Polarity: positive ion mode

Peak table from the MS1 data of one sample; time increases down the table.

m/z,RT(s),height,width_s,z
775.216,355,5.9e1,4,1
515.250,355,5.6e1,2,-
121.028,356,3.9e1,4,-
493.136,356,1.7e1,7,-
689.205,357,5.6e1,4,-
341.140,357,5.4e1,3,-
1469.355,357,2.7e1,3,-
112.015,357,1.9e1,8,-
689.216,357,5.3e1,4,-
340.130,357,3.1e1,4,-
797.250,358,2.4e1,3,-
717.196,358,3.8e1,3,-
367.106,358,3.2e1,3,-
493.147,358,1.8e1,5,-
688.202,359,2.7e1,3,-
687.190,360,6.1e1,3,-
746.194,360,1.6e1,3,-
128.953,362,5.4e1,87,-
719.219,363,3.0e1,6,-
631.167,364,5.7e1,3,1
660.193,365,5.5e1,4,-
169.978,365,2.0e1,8,-
681.181,365,2.8e1,4,-
557.161,365,2.7e1,4,-
527.151,366,4.2e1,4,-
827.284,366,3.3e1,4,1
331.082,367,6.5e1,6,-
761.192,367,6.3e1,4,1
711.195,367,4.9e1,6,-
353.086,367,4.2e1,7,-
527.160,367,3.6e1,6,-
833.261,367,3.0e1,3,-
115.965,368,2.1e1,21,-
509.149,368,1.8e1,4,-
158.003,368,1.7e1,14,-
145.937,368,1.7e1,4,-
829.266,368,3.4e1,5,-
629.132,369,5.7e1,4,-
712.197,369,3.2e1,4,-
777.219,369,1.9e1,2,-
342.312,373,4.3e1,4,-
186.960,374,4.2e1,25,-
343.314,374,1.7e1,3,-
659.193,375,5.7e1,3,-
171.994,375,1.6e1,13,-
801.214,375,3.2e1,4,-
154.993,377,1.8e1,7,-
331.083,378,7.4e1,3,-
509.144,378,7.1e1,3,-
711.191,378,5.0e1,3,-
141.959,378,4.6e1,10,-
269.141,379,3.0e1,6,-
527.152,379,2.4e1,3,-
329.075,379,1.9e1,4,-
714.290,379,5.3e1,4,-
806.341,379,4.1e1,3,-
643.367,379,3.2e1,3,-
683.365,380,6.6e1,3,-
415.171,380,2.6e1,3,-
197.154,380,4.2e1,2,-
613.163,381,5.6e1,4,-
457.116,382,6.4e1,3,-
115.967,383,1.9e1,4,-
169.978,383,1.8e1,6,-
281.227,385,6.8e1,2,-
605.287,385,6.5e1,4,-
806.193,385,5.1e1,4,2
521.272,385,2.8e1,4,-
826.310,385,2.2e1,4,-
849.301,385,1.7e1,3,-
832.155,385,5.6e1,4,-
817.193,385,5.4e1,3,-
760.219,385,4.7e1,4,-
600.332,385,4.4e1,2,-
743.211,385,3.4e1,3,-
417.074,385,2.7e1,3,-
159.965,387,1.7e1,11,-
269.139,387,5.7e1,3,-
195.140,387,1.7e1,4,-
321.184,389,2.0e1,3,-
110.018,390,1.7e1,8,-
115.964,392,1.7e1,9,-
115.967,395,1.8e1,6,-
128.953,395,5.6e1,26,-
112.017,396,2.8e1,12,-
505.273,397,1.9e1,2,-
800.286,397,6.9e1,3,-
801.285,397,6.1e1,4,-
764.408,397,3.5e1,3,-
566.215,397,2.5e1,2,-
567.317,398,7.2e1,4,-
169.978,398,1.7e1,3,-
111.984,399,2.6e1,19,-
159.121,405,1.9e1,3,-
557.166,405,3.6e1,3,-
100.508,406,2.0e1,9,-
821.230,407,3.1e1,3,-
111.984,408,2.3e1,6,-
112.015,410,3.4e1,8,-
141.961,411,4.4e1,8,-
128.952,412,5.8e1,4,-
141.958,414,3.8e1,3,-
130.968,415,6.8e1,71,-
100.509,415,1.6e1,4,-
110.019,417,3.0e1,6,-
111.980,418,2.0e1,4,-
139.991,418,1.6e1,5,-
285.171,419,2.7e1,3,-
112.018,419,2.3e1,3,-
621.291,420,4.2e1,3,-
821.235,421,2.2e1,4,-
491.136,421,3.0e1,3,-
616.278,421,2.1e1,4,-
154.992,422,1.8e1,16,-
115.966,423,2.1e1,15,-
186.960,424,4.7e1,39,-
112.017,424,3.1e1,19,-
426.032,426,2.8e1,3,-
330.075,426,4.4e1,3,-
169.979,426,2.2e1,17,-
184.986,426,1.8e1,6,-
645.288,427,2.8e1,4,-
141.960,427,4.7e1,8,-
111.984,427,2.9e1,15,-
549.138,428,6.7e1,3,-
717.374,430,6.5e1,2,-
360.278,430,6.3e1,5,1
706.372,430,4.8e1,3,-
125.096,430,1.9e1,4,-
133.102,430,6.0e1,3,-
135.119,430,4.7e1,3,-
488.350,430,4.6e1,3,-
374.290,430,4.4e1,4,-
239.181,430,4.3e1,3,-
301.073,430,4.2e1,3,-
167.145,430,3.8e1,3,-
1039.607,430,3.1e1,2,-
328.249,430,1.8e1,3,-
267.064,431,5.0e1,2,-
171.104,431,3.1e1,3,-
732.342,431,2.9e1,3,-
107.087,431,2.6e1,4,-
675.235,433,3.2e1,3,-
315.232,434,3.8e1,3,-
128.953,434,6.0e1,24,-
171.998,434,1.6e1,7,-
186.959,436,4.5e1,8,-
115.965,438,2.4e1,3,-
659.142,438,4.8e1,2,-
549.133,439,3.6e1,5,-
154.995,442,1.8e1,8,-
111.983,442,2.4e1,3,-
112.960,443,1.7e1,14,-
159.962,443,1.6e1,3,-
154.990,444,1.8e1,6,-
169.979,444,1.9e1,11,-
473.137,445,2.3e1,3,-
396.227,445,2.5e1,4,-
111.983,448,2.2e1,10,-
145.933,449,1.6e1,3,-
186.961,450,4.6e1,16,-
141.962,450,4.4e1,15,-
110.019,450,2.3e1,18,-
555.143,452,2.9e1,2,-
123.120,452,2.3e1,4,-
238.068,453,5.7e1,3,-
251.125,453,4.9e1,4,-
285.065,453,4.4e1,4,-
511.195,453,3.9e1,3,-
612.303,454,2.9e1,3,-
154.993,454,1.9e1,4,-
768.312,455,2.0e1,5,-
557.169,455,2.7e1,4,-
369.200,456,6.7e1,5,-
259.210,456,5.6e1,3,-
257.228,456,5.4e1,4,-
389.165,456,4.8e1,5,-
151.110,456,4.2e1,4,-
125.099,456,2.4e1,3,-
726.401,456,1.9e1,3,-
819.338,456,1.7e1,3,-
389.270,456,1.7e1,3,-
117.070,456,1.6e1,3,-
699.433,456,7.4e1,3,-
133.102,456,6.7e1,4,-
301.254,456,6.3e1,4,1
167.146,456,6.0e1,3,-
171.104,456,5.7e1,4,-
313.241,456,5.5e1,3,-
1100.569,456,5.4e1,3,-
376.305,456,5.1e1,5,-
589.448,456,4.9e1,3,-
883.482,456,4.9e1,3,-
736.388,456,4.3e1,3,-
482.316,456,4.2e1,3,-
150.139,456,3.7e1,2,-
1047.649,456,3.7e1,2,-
121.101,456,2.1e1,3,-
131.089,456,2.0e1,4,-
107.088,456,1.8e1,6,-
1181.488,456,1.6e1,2,-
362.289,457,6.1e1,3,-
267.069,457,5.1e1,4,-
710.406,457,4.8e1,3,-
852.557,457,3.6e1,4,-
283.246,457,2.3e1,3,-
161.134,457,2.3e1,4,-
253.073,457,2.3e1,5,-
425.185,457,1.6e1,3,-
596.305,457,4.9e1,4,-
147.120,459,2.5e1,4,-
165.129,459,3.3e1,5,-
111.984,460,2.0e1,10,-
598.311,462,5.5e1,4,-
599.318,462,3.8e1,4,-
536.153,462,2.6e1,3,-
480.238,463,7.0e1,4,-
752.315,463,5.2e1,4,-
121.102,463,5.1e1,3,-
105.071,463,4.7e1,4,-
481.241,463,3.9e1,4,-
215.168,463,3.4e1,4,-
109.102,463,2.9e1,4,-
107.086,463,2.6e1,4,-
141.094,463,1.8e1,2,-
253.115,463,1.7e1,3,-
275.081,463,1.7e1,4,-
273.079,463,6.4e1,4,-
105.068,463,4.1e1,5,-
167.145,463,3.2e1,5,-
761.320,463,2.7e1,4,-
489.238,463,2.4e1,3,-
151.148,463,1.8e1,2,-
268.079,464,3.7e1,4,-
123.079,464,1.7e1,5,-
501.199,464,1.7e1,4,-
154.999,466,1.7e1,7,-
141.961,467,4.2e1,19,-
169.981,467,1.7e1,7,-
186.959,468,4.7e1,13,-
115.967,469,2.3e1,13,-
154.992,469,2.3e1,4,-
351.217,470,3.2e1,3,-
293.219,471,1.7e1,5,-
100.511,474,1.6e1,4,-
524.259,475,3.8e1,4,-
141.964,475,4.3e1,7,-
681.269,475,3.1e1,3,-
679.266,476,6.6e1,4,-
684.264,476,4.7e1,5,-
620.226,476,2.6e1,3,-
618.225,476,2.2e1,3,-
231.048,476,2.0e1,3,-
576.207,476,2.0e1,6,-
506.278,476,3.3e1,5,-
685.251,476,1.9e1,3,-
1223.569,477,5.3e1,4,1
641.255,477,4.9e1,3,-
1222.548,477,4.9e1,4,-
249.062,477,3.0e1,4,-
1186.671,477,2.8e1,5,-
642.240,477,1.7e1,6,-
1191.626,477,5.9e1,4,-
616.368,477,3.0e1,3,-
1187.689,477,2.1e1,5,-
139.989,477,2.0e1,8,-
1170.664,477,1.9e1,4,-
154.996,477,1.8e1,6,-
313.118,477,1.7e1,4,-
487.286,478,5.6e1,4,-
514.294,478,3.5e1,4,-
312.118,478,2.8e1,5,-
445.295,478,2.2e1,4,-
637.237,478,5.6e1,4,-
566.306,478,4.5e1,3,-
495.285,478,1.6e1,5,-
511.270,479,4.8e1,5,-
529.273,479,4.6e1,5,-
529.282,479,6.0e1,4,-
548.301,479,3.7e1,4,-
169.981,479,1.7e1,5,-
154.989,482,1.8e1,7,-
112.962,482,1.8e1,13,-
679.267,484,3.1e1,4,1
283.241,484,2.7e1,3,-
608.319,484,1.9e1,3,-
607.307,485,3.1e1,5,-
110.019,485,2.6e1,11,-
301.253,485,7.1e1,4,-
557.164,486,3.8e1,3,-
885.250,486,2.0e1,5,-
100.508,487,2.1e1,16,-
186.957,487,4.5e1,3,-
159.970,487,1.7e1,7,-
111.985,488,2.6e1,6,-
128.953,488,6.2e1,61,-
149.027,490,3.2e1,4,-
186.958,495,4.3e1,6,-
130.968,496,6.7e1,83,-
141.962,496,5.3e1,18,-
100.509,497,2.2e1,20,-
241.881,497,1.6e1,4,-
154.991,498,1.9e1,15,-
111.985,499,3.0e1,29,-
139.988,499,1.9e1,5,-
112.958,501,2.0e1,2,-
154.989,501,2.0e1,4,-
169.982,501,1.8e1,7,-
115.967,504,2.2e1,32,-
111.521,504,1.6e1,6,-
181.122,504,1.7e1,3,-
158.153,504,1.6e1,4,-
353.234,506,4.2e1,5,-
169.979,506,2.0e1,5,-
112.962,506,1.7e1,4,-
299.235,507,2.0e1,4,-
605.295,508,1.9e1,3,-
605.284,509,1.8e1,5,-
271.187,510,2.5e1,4,-
169.981,511,1.8e1,4,-
141.961,512,4.9e1,24,-
266.107,512,1.7e1,4,-
241.883,513,1.7e1,3,-
169.984,518,1.8e1,5,-
110.019,519,3.0e1,24,-
432.236,519,2.0e1,6,-
241.884,520,1.7e1,4,-
141.964,520,5.0e1,12,-
154.992,520,2.4e1,8,-
266.108,520,1.6e1,2,-
100.508,523,1.8e1,20,-
159.968,523,1.6e1,5,-
110.018,525,2.1e1,7,-
141.960,527,4.5e1,6,-
258.891,527,1.7e1,8,-
154.990,529,2.1e1,12,-
110.020,529,2.1e1,9,-
111.987,531,2.2e1,12,-
139.989,532,3.0e1,33,-
288.290,533,2.2e1,2,-
115.967,533,2.1e1,27,-
158.001,533,1.6e1,5,-
275.203,534,5.9e1,6,-
241.889,537,1.6e1,3,-
110.019,538,2.9e1,24,-
169.984,539,1.8e1,3,-
100.510,540,1.8e1,6,-
186.960,541,4.6e1,12,-
141.964,541,3.8e1,4,-
419.229,544,4.1e1,3,-
154.990,544,2.0e1,7,-
100.508,544,2.1e1,4,-
106.077,547,1.9e1,4,-
487.108,547,3.9e1,8,-
405.215,548,6.0e1,5,1
488.261,548,3.8e1,5,-
811.310,548,2.3e1,5,-
321.050,548,2.0e1,5,-
491.105,548,2.0e1,4,-
486.096,548,6.3e1,7,-
419.232,548,5.4e1,7,-
115.964,548,2.3e1,6,-
369.170,549,5.9e1,7,1
827.268,549,5.2e1,3,-
366.040,549,3.3e1,6,-
147.065,549,2.7e1,7,-
828.283,549,2.4e1,3,-
440.091,549,2.2e1,4,-
829.275,549,1.9e1,4,-
425.137,549,6.7e1,7,-
797.338,549,4.4e1,7,-
489.234,550,6.4e1,5,-
391.283,550,1.9e1,5,-
281.102,551,6.1e1,4,-
186.964,551,3.6e1,4,-
139.992,551,1.7e1,5,-
112.963,552,1.8e1,3,-
288.292,553,5.1e1,9,-
186.959,554,4.2e1,9,-
258.247,555,2.6e1,4,-
111.984,556,2.3e1,21,-
115.968,556,1.9e1,5,-
130.968,558,5.1e1,69,-
139.992,558,2.7e1,10,-
115.965,558,2.1e1,10,-
154.990,561,2.0e1,7,-
141.964,561,4.4e1,12,-
186.964,561,3.4e1,5,-
169.981,562,2.0e1,18,-
141.959,566,3.8e1,8,-
111.521,567,1.8e1,20,-
158.006,569,1.8e1,5,-
111.518,570,1.9e1,3,-
113.965,572,5.8e1,22,-
169.981,573,1.7e1,11,-
139.989,573,2.8e1,20,-
186.960,574,3.5e1,7,-
241.888,574,2.0e1,18,-
141.961,576,4.7e1,16,-
143.961,577,2.4e1,5,-
